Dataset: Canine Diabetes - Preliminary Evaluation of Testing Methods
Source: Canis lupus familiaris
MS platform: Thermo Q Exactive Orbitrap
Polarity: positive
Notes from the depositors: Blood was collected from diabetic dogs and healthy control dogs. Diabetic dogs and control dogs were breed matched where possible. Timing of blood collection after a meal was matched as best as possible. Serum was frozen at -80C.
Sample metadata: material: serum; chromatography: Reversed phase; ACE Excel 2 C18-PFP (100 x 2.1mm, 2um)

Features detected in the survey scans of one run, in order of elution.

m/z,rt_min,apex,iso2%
70.9909,16.82,2.1e5,-
325.9363,16.82,1.7e5,-
339.3440,16.83,9.2e5,-
89.5065,16.83,8.4e5,-
370.3537,16.83,3.9e5,-
130.5332,16.83,2.2e5,-
70.9909,16.83,2.1e5,-
139.9876,16.83,7.9e5,-
109.0225,16.83,5.5e5,-
89.0080,16.84,3.8e5,-
181.0139,16.84,3.4e5,-
110.9889,16.84,3.7e5,-
143.0812,16.84,3.7e5,-
81.5203,16.84,3.5e5,-
88.0756,16.84,2.7e5,-
248.1698,16.85,2.3e5,-
70.9909,16.85,2.1e5,-
89.5064,16.85,7.4e5,-
143.9582,16.86,3.2e5,-
111.0660,16.87,1.7e5,-
91.0083,16.87,4.1e5,-
81.5203,16.87,3.1e5,-
114.0911,16.88,1.7e5,-
106.0455,16.88,1.7e5,-
70.9909,16.89,2.1e5,-
102.0742,16.90,4.8e5,-
74.0964,16.90,2.2e5,-
92.5031,16.90,3.5e5,-
227.0154,16.90,1.9e5,-
81.0447,16.91,3.5e5,-
81.5203,16.91,3.5e5,-
145.9850,16.91,3.0e5,-
104.1067,16.91,1.7e5,-
134.5294,16.92,5.2e5,-
90.9766,16.92,2.4e5,-
89.5065,16.92,7.2e5,-
110.9892,16.92,3.3e5,-
103.9550,16.93,2.5e5,-
228.0067,16.93,9.1e5,-
92.5031,16.93,3.4e5,-
217.9788,16.93,2.3e5,-
122.0963,16.93,2.1e5,-
91.0082,16.94,3.7e5,-
116.5238,16.94,2.0e5,-
89.5065,16.94,7.1e5,-
270.3147,16.94,2.8e5,-
111.0536,16.94,1.8e5,-
89.0080,16.94,3.9e5,-
134.0316,16.94,2.2e5,-
70.9909,16.95,2.1e5,-
215.9827,16.95,3.2e5,-
125.0820,16.96,5.7e5,-
88.0756,16.96,2.6e5,-
74.0964,16.96,2.2e5,-
89.5065,16.97,6.9e5,-
81.5204,16.97,3.4e5,-
111.0509,16.97,3.3e5,-
92.5031,16.97,3.2e5,-
102.0657,16.98,1.8e5,-
91.0082,16.98,3.6e5,-
684.2013,16.98,1.7e5,-
165.1131,16.98,5.5e5,-
152.0463,16.98,1.9e5,-
123.0914,16.99,3.1e5,-
70.9910,16.99,2.1e5,-
88.0756,17.00,2.5e5,-
806.5679,17.00,2.9e5,-
100.0391,17.01,1.3e6,-
136.0867,17.01,1.3e6,-
74.0600,17.01,6.7e5,-
154.0973,17.01,4.6e5,-
114.0681,17.01,2.9e5,-
175.0981,17.01,2.9e5,-
139.0738,17.01,2.9e5,-
169.0842,17.01,2.2e5,-
127.0863,17.01,1.9e5,-
148.0866,17.02,1.2e6,-
138.1023,17.02,4.5e5,-
181.1077,17.02,3.1e5,-
147.0663,17.02,2.4e5,-
119.0814,17.02,2.4e5,-
111.0913,17.02,2.2e5,-
72.0444,17.02,6.0e5,-
162.0900,17.02,3.0e5,-
150.0900,17.02,1.9e5,-
86.0600,17.02,1.7e5,-
123.0552,17.03,1.1e6,-
82.0481,17.03,6.7e5,-
100.0629,17.03,1.1e6,-
200.0924,17.03,3.6e5,-
191.0921,17.03,3.4e5,-
97.0759,17.04,1.0e6,10
152.0816,17.04,5.9e5,-
100.0522,17.04,2.2e5,-
140.0577,17.04,7.5e5,-
194.1158,17.04,4.9e5,4
84.0443,17.04,4.5e5,-
136.0503,17.04,4.4e5,-
80.0495,17.04,2.5e5,-
79.0416,17.04,2.2e5,-
129.0654,17.04,2.0e5,-
229.1314,17.04,8.9e5,-
165.0892,17.04,8.2e5,-
188.1051,17.04,7.4e5,-
215.1160,17.04,4.8e5,-
109.0395,17.04,3.3e5,-
150.0659,17.04,3.1e5,-
141.0656,17.04,3.1e5,-
161.0940,17.04,2.6e5,-
149.0943,17.05,1.3e6,-
159.0661,17.05,2.7e5,-
173.0818,17.05,2.0e5,-
100.0585,17.05,1.0e6,-
137.0818,17.05,7.4e5,-
115.0499,17.05,2.7e5,-
85.0395,17.05,7.1e5,-
189.1133,17.05,4.5e5,-
109.0631,17.05,4.3e5,-
180.0890,17.05,2.3e5,-
225.0975,17.06,1.8e5,-
220.1185,17.07,9.4e5,-
111.0789,17.07,1.1e6,-
110.0711,17.07,8.2e5,-
166.0851,17.07,2.7e5,-
203.1118,17.07,7.6e5,-
248.1133,17.07,1.7e5,-
85.0588,17.08,3.4e5,-
111.0551,17.08,1.1e6,-
243.1344,17.08,8.7e5,-
82.0417,17.08,2.2e5,-
106.0525,17.08,2.0e5,-
122.0472,17.08,1.9e5,-
106.0400,17.09,1.8e5,-
166.0608,17.11,2.3e5,-
79.0290,17.11,1.1e6,-
190.1081,17.11,4.8e5,-
148.0741,17.11,3.1e5,-
177.1020,17.11,2.9e5,-
134.0710,17.11,1.3e6,-
97.0395,17.12,2.2e5,-
137.0942,17.12,2.2e5,-
124.0763,17.13,4.3e5,-
162.0786,17.17,3.5e5,-
123.0425,17.17,3.2e5,-
150.0788,17.17,2.6e5,-
175.0980,17.17,1.8e5,-
91.0290,17.20,2.2e5,-
93.0446,17.21,7.7e5,-
95.0558,17.22,6.2e5,-
136.0759,17.22,3.0e5,-
132.0554,17.26,1.1e6,-
84.0681,17.26,4.2e5,-
86.0235,17.35,1.8e5,-
86.0235,17.39,1.7e5,-
86.0235,17.42,1.7e5,-
86.0235,17.44,1.7e5,-
86.0235,17.48,1.8e5,-
